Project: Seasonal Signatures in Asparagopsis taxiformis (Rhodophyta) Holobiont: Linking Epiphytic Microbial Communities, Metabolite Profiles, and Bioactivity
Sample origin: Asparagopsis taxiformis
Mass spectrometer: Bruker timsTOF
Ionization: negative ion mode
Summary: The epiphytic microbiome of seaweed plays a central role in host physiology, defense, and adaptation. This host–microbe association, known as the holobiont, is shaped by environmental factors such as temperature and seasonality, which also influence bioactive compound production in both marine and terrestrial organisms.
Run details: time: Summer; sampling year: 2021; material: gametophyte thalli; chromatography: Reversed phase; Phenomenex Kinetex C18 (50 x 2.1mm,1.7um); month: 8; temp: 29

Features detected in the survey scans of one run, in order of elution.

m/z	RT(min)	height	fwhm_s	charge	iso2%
202.898	0.51	2.1e4	7	-	-
328.750	0.51	2.0e4	5	-	-
536.665	0.51	1.8e4	7	-	-
320.844	0.51	1.6e4	7	-	-
540.663	0.51	1.6e4	7	-	-
302.833	0.51	1.6e4	9	-	-
284.823	0.51	1.4e4	7	-	-
184.928	0.51	1.4e4	7	-	-
322.842	0.51	1.3e4	7	-	-
250.754	0.51	1.3e4	5	-	-
182.930	0.51	1.2e4	7	-	-
318.742	0.51	1.2e4	5	-	-
252.752	0.51	1.2e4	5	-	-
460.752	0.51	1.2e4	7	-	-
240.833	0.51	1.2e4	7	-	-
310.825	0.51	1.2e4	5	-	-
410.687	0.51	1.2e4	5	-	-
112.987	0.51	1.2e4	11	-	-
446.623	0.51	1.1e4	7	-	-
320.739	0.51	1.1e4	5	-	-
288.836	0.51	1.1e4	10	-	-
190.917	0.51	1.1e4	9	-	-
308.827	0.51	1.1e4	7	-	-
484.671	0.51	1.0e4	5	-	-
100.988	0.51	1.0e4	10	-	-
306.802	0.51	9.4e3	5	-	-
340.870	0.51	8.6e3	9	-	-
304.832	0.51	8.4e3	9	-	-
318.846	0.51	8.2e3	7	-	-
394.725	0.51	7.8e3	7	-	-
178.917	0.51	7.8e3	9	-	-
282.825	0.51	7.7e3	7	-	-
478.681	0.51	7.7e3	5	-	-
124.988	0.51	7.5e3	7	-	-
366.765	0.54	1.9e5	7	1	97
364.766	0.54	6.3e4	7	-	-
370.760	0.54	6.1e4	7	-	-
416.630	0.54	1.7e4	7	-	-
444.625	0.54	1.7e4	7	-	-
402.785	0.54	1.5e4	9	-	-
400.770	0.54	1.4e4	7	-	-
580.541	0.54	1.4e4	5	-	-
404.783	0.54	1.4e4	11	-	-
402.769	0.54	1.3e4	9	-	-
442.627	0.54	1.2e4	7	-	-
414.632	0.54	1.2e4	5	-	-
300.835	0.54	1.1e4	9	-	-
418.628	0.54	1.1e4	7	-	-
406.759	0.54	1.0e4	11	-	-
408.757	0.54	9.6e3	11	-	-
346.778	0.54	9.0e3	7	-	-
404.765	0.54	7.4e3	9	-	-
278.716	0.57	2.5e4	9	-	-
280.714	0.57	2.4e4	9	-	-
236.908	0.57	2.1e4	9	-	-
238.906	0.57	2.0e4	9	-	-
216.801	0.57	1.6e4	9	-	-
258.811	0.57	1.4e4	9	-	-
228.833	0.57	1.3e4	30	-	-
222.892	0.57	1.2e4	9	-	-
224.891	0.57	1.0e4	8	-	-
214.803	0.57	8.9e3	11	-	-
260.809	0.57	8.3e3	9	-	-
276.718	0.57	8.0e3	9	-	-
142.917	0.57	7.9e3	16	-	-
226.835	0.57	7.7e3	29	-	-
256.813	0.57	7.6e3	9	-	-
282.712	0.57	7.5e3	9	-	-
218.798	0.57	7.4e3	6	-	-
217.003	0.60	2.2e5	21	1	1
202.988	0.60	6.9e4	13	1	-
344.741	0.60	6.3e4	15	1	-
350.735	0.60	6.0e4	15	-	-
174.993	0.60	4.7e4	16	-	-
332.728	0.60	2.7e4	17	-	-
334.726	0.60	2.5e4	17	-	-
200.838	0.60	1.8e4	13	-	-
160.977	0.60	1.6e4	12	-	-
374.992	0.60	1.4e4	10	-	-
294.689	0.60	1.3e4	13	-	-
360.977	0.60	9.3e3	10	-	-
158.998	0.60	9.1e3	14	-	-
298.686	0.60	9.1e3	10	-	-
198.840	0.60	8.9e3	13	-	-
132.982	0.60	8.7e3	10	-	-
346.739	0.63	2.0e5	15	1	95
267.820	0.63	1.5e4	13	-	-
296.687	0.63	1.3e4	13	-	-
188.972	0.63	1.2e4	10	-	-
265.822	0.63	8.3e3	12	-	-
269.818	0.63	7.8e3	12	-	-
217.847	0.71	1.1e4	16	-	-
446.673	0.71	9.8e3	15	-	-
213.851	0.71	9.3e3	19	-	-
215.849	0.73	1.9e4	18	-	-
286.740	0.75	3.7e4	25	-	-
284.742	0.75	1.9e4	26	-	-
288.738	0.75	1.8e4	25	-	-
263.835	0.78	1.8e4	14	-	-
261.839	0.80	1.9e4	18	-	-
309.824	0.82	3.6e4	17	-	-
214.894	0.84	3.8e4	17	1	24
212.896	0.84	2.9e4	18	1	-
346.756	0.84	1.0e4	25	-	-
258.844	0.88	4.2e5	29	1	-
256.846	0.88	2.1e5	27	1	-
176.936	2.97	9.4e3	154	-	-
246.926	3.93	1.3e4	19	1	-
138.020	4.29	8.7e3	16	-	-
422.675	4.36	7.4e3	36	-	-
464.666	4.43	3.5e4	30	1	100
462.669	4.43	1.3e4	32	-	-
468.663	4.43	1.1e4	30	-	-
806.441	4.50	8.6e3	21	-	-
324.755	4.58	1.5e4	70	-	-
318.762	4.58	1.5e4	68	-	-
320.759	4.60	4.3e4	62	1	105
420.693	4.62	1.6e4	39	-	-
422.691	4.62	1.0e4	54	-	-
304.832	4.72	7.8e3	13	-	-
304.932	4.74	1.4e4	9	1	-
179.035	4.77	2.9e4	12	1	-
330.721	4.88	1.1e4	17	-	-
328.723	4.90	2.4e4	15	-	-
326.725	4.90	2.0e4	17	-	-
500.684	4.96	1.1e4	31	-	-
378.828	5.05	1.6e4	8	-	-
380.826	5.05	8.8e3	8	-	-
376.830	5.05	8.7e3	9	-	-
402.833	5.10	1.8e4	9	-	-
564.598	5.10	9.8e3	11	-	-
562.599	5.10	8.6e3	12	-	-
458.673	5.10	7.3e3	16	-	-
184.823	5.15	1.7e4	114	-	-
138.940	5.18	1.6e4	9	-	-
140.938	5.18	1.6e4	11	-	-
124.924	5.18	1.6e4	9	-	-
126.922	5.18	1.5e4	11	-	-
178.844	5.18	1.5e4	58	-	-
182.825	5.21	3.0e4	124	-	-
180.827	5.21	1.8e4	114	-	-
530.813	5.21	7.5e3	12	-	-
498.752	5.23	9.8e3	21	1	106
600.515	5.23	9.4e3	25	-	-
162.841	5.25	2.1e5	34	-	-
228.833	5.25	7.7e4	26	1	47
226.835	5.25	3.8e4	26	1	-
602.513	5.25	1.3e4	23	-	-
180.842	5.25	1.2e4	65	-	-
620.524	5.25	8.7e3	25	-	-
370.675	5.28	4.7e5	31	1	-
160.843	5.28	4.4e5	34	-	-
158.845	5.28	2.2e5	34	-	-
368.677	5.28	1.1e5	32	1	-
376.669	5.28	1.1e5	31	1	-
310.758	5.28	8.0e3	26	-	-
308.759	5.28	7.6e3	26	-	-
372.673	5.30	7.0e5	32	1	66
604.511	5.30	8.6e3	25	-	-
239.078	5.39	1.4e4	30	1	9
287.187	5.41	9.6e4	8	1	-
418.200	5.41	3.8e4	8	1	-
225.150	5.41	1.0e4	8	-	-
638.600	5.43	9.6e3	7	-	-
636.601	5.43	8.5e3	9	-	-
482.673	5.46	1.9e4	9	-	-
480.675	5.46	1.3e4	9	-	-
484.671	5.46	1.2e4	9	-	-
268.828	5.49	8.5e3	8	-	-
293.176	5.51	8.2e4	8	1	-
236.106	5.51	2.6e4	8	-	-
164.072	5.51	1.7e4	9	-	-
221.155	5.51	1.5e4	8	-	-
157.124	5.51	1.3e4	8	-	-
257.942	5.57	1.8e4	10	-	-
492.594	5.57	1.3e4	10	-	-
494.593	5.57	1.2e4	8	-	-
540.679	5.57	8.5e3	26	-	-
666.747	5.59	1.5e4	9	1	67
356.718	5.59	1.1e4	8	-	-
664.749	5.59	1.1e4	9	1	-
354.720	5.59	8.0e3	8	-	-
560.687	5.59	7.6e3	19	-	-
498.645	5.62	1.7e4	13	-	-
496.650	5.62	9.9e3	6	-	-
564.598	5.62	7.7e3	18	-	-
562.599	5.62	7.7e3	17	-	-
402.747	5.65	1.3e4	12	-	-
400.749	5.65	1.1e4	12	-	-
400.668	5.67	3.4e5	8	1	63
398.670	5.67	2.2e5	8	1	-
498.604	5.67	1.0e5	10	1	94
418.678	5.67	9.7e4	15	1	64
416.680	5.67	6.3e4	18	1	-
396.672	5.67	5.6e4	8	-	-
496.606	5.67	5.1e4	10	1	-
404.663	5.67	5.0e4	8	-	-
502.600	5.67	4.9e4	10	1	20
838.363	5.67	2.7e4	9	1	77
836.365	5.67	2.2e4	9	-	-
414.683	5.67	1.9e4	35	-	-
214.835	5.67	1.8e4	22	-	-
218.831	5.67	1.6e4	30	-	-
422.675	5.67	1.5e4	30	-	-
494.608	5.67	1.1e4	7	-	-
834.367	5.67	1.1e4	10	-	-
842.359	5.67	1.0e4	7	-	-
216.833	5.70	3.2e4	30	-	-
112.986	5.70	2.4e4	62	-	-
500.642	5.70	1.5e4	13	-	-
418.714	5.70	1.2e4	8	-	-
884.350	5.70	9.5e3	15	-	-
886.349	5.70	9.5e3	16	-	-
522.668	5.70	8.6e3	24	-	-
464.720	5.70	7.8e3	10	-	-
502.639	5.70	7.6e3	13	-	-
610.721	5.74	8.6e3	10	-	-
540.580	5.78	5.1e4	10	1	63
538.582	5.78	3.4e4	10	1	-
594.607	5.78	1.1e4	9	-	-
596.606	5.78	9.9e3	8	-	-
536.584	5.78	8.8e3	10	-	-
526.680	5.78	7.6e3	9	-	-
528.678	5.80	9.4e3	8	-	-
126.905	5.83	1.1e6	12	-	-
446.656	5.83	1.7e5	8	1	101
444.658	5.83	5.8e4	8	-	-
546.591	5.83	5.8e4	11	1	59
450.652	5.83	5.6e4	8	1	-
544.592	5.83	3.8e4	11	1	-
932.337	5.83	9.8e3	8	-	-
550.587	5.83	9.7e3	11	-	-
566.730	5.83	9.4e3	8	-	-
219.139	5.86	1.0e5	8	1	-
151.113	5.86	9.0e4	8	1	-
179.108	5.86	4.5e4	8	1	-
468.659	5.86	2.0e4	10	-	-
594.577	5.86	1.9e4	8	-	-
592.579	5.86	1.9e4	8	-	-
239.129	5.86	1.5e4	8	-	-
470.655	5.86	9.9e3	9	-	-
167.108	5.86	9.0e3	8	-	-
626.649	5.89	1.5e4	39	1	37
172.843	5.89	9.7e3	169	-	-
482.793	5.93	7.9e3	8	1	89
276.937	5.97	1.7e4	6	-	-
218.931	6.11	1.9e4	7	-	-
171.139	6.11	8.6e3	8	-	-
195.139	6.14	9.0e3	8	-	-
780.576	6.16	1.4e4	6	-	-
778.577	6.16	9.9e3	6	-	-
782.574	6.16	8.6e3	6	-	-
460.671	6.21	2.6e5	6	1	66
458.673	6.21	1.7e5	6	1	-
464.667	6.21	4.6e4	6	1	-
456.675	6.21	4.2e4	6	-	-
316.831	6.21	4.1e4	6	-	-
318.829	6.21	2.0e4	6	-	-
314.833	6.21	1.9e4	6	-	-
524.941	6.21	1.4e4	12	1	48
520.692	6.21	1.4e4	6	-	-
534.708	6.21	1.3e4	6	-	-
474.686	6.21	1.3e4	6	-	-
298.821	6.21	1.1e4	6	-	-
532.710	6.21	1.0e4	6	-	-
536.705	6.21	1.0e4	6	-	-
522.690	6.21	9.8e3	6	-	-
518.694	6.21	9.7e3	6	-	-
472.689	6.21	8.4e3	6	-	-
476.685	6.21	8.2e3	6	-	-
590.697	6.24	1.0e4	7	-	-
728.545	6.24	7.4e3	9	-	-
326.906	6.27	2.2e5	9	1	48
324.908	6.27	1.1e5	9	1	-
153.129	6.27	1.6e4	8	-	-
235.122	6.27	1.3e4	8	-	-
197.119	6.27	1.1e4	8	-	-
221.155	6.27	9.7e3	8	-	-
624.654	6.30	2.6e4	18	-	-
622.657	6.30	2.2e4	17	-	-
540.735	6.30	1.4e4	8	-	-
620.659	6.30	1.1e4	17	-	-
542.731	6.32	2.0e4	8	1	61
277.181	6.34	7.7e4	6	1	-
458.827	6.34	7.9e3	8	-	-
460.825	6.34	7.8e3	8	-	-
538.752	6.34	7.6e3	5	-	-
378.901	6.34	7.5e3	8	-	-
512.801	6.36	9.0e3	9	-	-
514.800	6.36	8.6e3	9	-	-
498.623	6.38	1.3e4	7	-	-
496.625	6.38	1.2e4	7	-	-
578.550	6.38	8.6e3	7	-	-
494.627	6.38	7.7e3	6	-	-
188.939	6.40	1.3e4	114	-	-
592.609	6.40	9.7e3	39	-	-
594.607	6.40	9.0e3	46	-	-
776.409	6.40	7.8e3	7	-	-
778.406	6.40	7.7e3	6	-	-
628.569	6.42	1.2e4	8	-	-
666.508	6.42	1.2e4	8	-	-
664.510	6.42	9.2e3	8	-	-
668.507	6.42	8.6e3	6	-	-
632.565	6.42	8.5e3	8	-	-
630.567	6.44	1.3e4	8	-	-
223.134	6.47	2.8e4	6	-	-
340.832	6.47	1.3e4	8	-	-
516.697	6.47	9.9e3	10	-	-
338.834	6.47	7.3e3	8	-	-
753.423	6.50	2.6e4	7	1	106
276.800	6.50	2.0e4	39	-	-
751.424	6.50	1.6e4	7	-	-
757.418	6.50	1.5e4	7	1	38
762.430	6.50	1.5e4	8	-	-
764.429	6.50	1.4e4	8	-	-
638.513	6.50	1.4e4	8	-	-
636.515	6.50	1.1e4	8	-	-
640.511	6.50	1.0e4	8	-	-
760.431	6.50	9.4e3	8	-	-
766.427	6.50	8.9e3	8	-	-
446.809	6.50	8.8e3	15	-	-
674.517	6.53	1.4e5	8	1	75
672.519	6.53	1.1e5	8	1	-
670.521	6.53	4.4e4	8	1	-
678.512	6.53	4.3e4	9	1	26
498.651	6.53	8.5e3	8	-	-
682.504	6.55	7.8e3	6	-	-
414.747	6.57	9.2e3	39	-	-
140.938	6.60	8.5e3	7	-	-
138.940	6.60	8.3e3	9	-	-
589.032	6.62	2.0e4	10	1	-
124.924	6.62	1.5e4	9	-	-
126.922	6.62	1.5e4	9	-	-
412.749	6.62	1.0e4	38	-	-
457.947	6.62	7.8e3	14	1	56
774.512	6.62	7.6e3	7	1	107
328.922	6.65	4.1e5	13	1	46
326.924	6.65	2.1e5	13	1	-
237.113	6.65	8.2e4	7	1	-
456.694	6.65	7.2e4	7	1	70
454.696	6.65	4.8e4	7	-	-
445.187	6.65	4.7e4	7	1	-
452.698	6.65	1.2e4	7	-	-
265.148	6.68	1.7e4	8	-	-
536.621	6.68	1.6e4	8	-	-
538.618	6.68	1.5e4	8	-	-
586.518	6.68	1.4e4	8	-	-
398.670	6.68	1.0e4	17	-	-
584.520	6.68	9.7e3	8	-	-
588.517	6.68	8.5e3	8	-	-
482.592	6.68	8.5e3	12	-	-
228.833	6.68	8.1e3	18	-	-
480.594	6.68	7.6e3	13	-	-
534.623	6.68	7.3e3	7	-	-
238.754	6.71	3.4e4	8	-	-
240.752	6.71	3.3e4	8	-	-
242.750	6.71	1.1e4	8	-	-
236.756	6.71	1.1e4	8	-	-
424.668	6.71	9.6e3	8	-	-
422.670	6.71	7.5e3	6	-	-
838.425	6.71	7.4e3	8	-	-
684.518	6.73	9.0e3	8	-	-
482.786	6.77	1.3e4	10	1	-
480.788	6.77	1.0e4	11	-	-
526.736	6.83	4.5e5	9	1	66
524.738	6.83	3.0e5	9	1	-
211.134	6.83	1.6e5	7	1	-
606.662	6.83	1.1e5	9	1	107
522.740	6.83	7.3e4	9	1	-
530.732	6.83	7.2e4	9	1	3
604.664	6.83	5.9e4	9	1	-
610.658	6.83	5.6e4	9	1	18
562.712	6.83	4.7e4	7	1	76
167.144	6.83	4.4e4	7	-	-
364.885	6.83	3.3e4	7	1	52
154.063	6.83	3.0e4	7	-	-
560.714	6.83	2.6e4	7	1	-
591.047	6.83	2.2e4	9	1	-
362.887	6.83	1.6e4	7	-	-
654.648	6.83	1.6e4	12	1	59
566.708	6.83	1.4e4	7	-	-
572.741	6.83	1.2e4	9	-	-
284.960	6.83	1.2e4	9	-	-
282.961	6.83	1.1e4	9	-	-
462.822	6.83	1.1e4	9	-	-
602.666	6.83	1.1e4	10	-	-
464.820	6.83	1.0e4	9	-	-
652.649	6.83	1.0e4	12	-	-
574.739	6.83	9.0e3	13	-	-
570.743	6.83	8.3e3	9	-	-
444.811	6.87	1.9e4	10	1	95
514.699	6.87	1.1e4	7	-	-
516.697	6.87	7.7e3	9	-	-
496.806	6.90	6.9e4	8	1	94
494.808	6.90	2.3e4	8	1	-
500.802	6.90	2.3e4	8	1	-
658.655	6.90	1.2e4	10	-	-
317.215	6.90	1.1e4	8	1	-
315.024	6.90	8.4e3	85	-	-
311.169	6.92	1.6e4	12	1	-
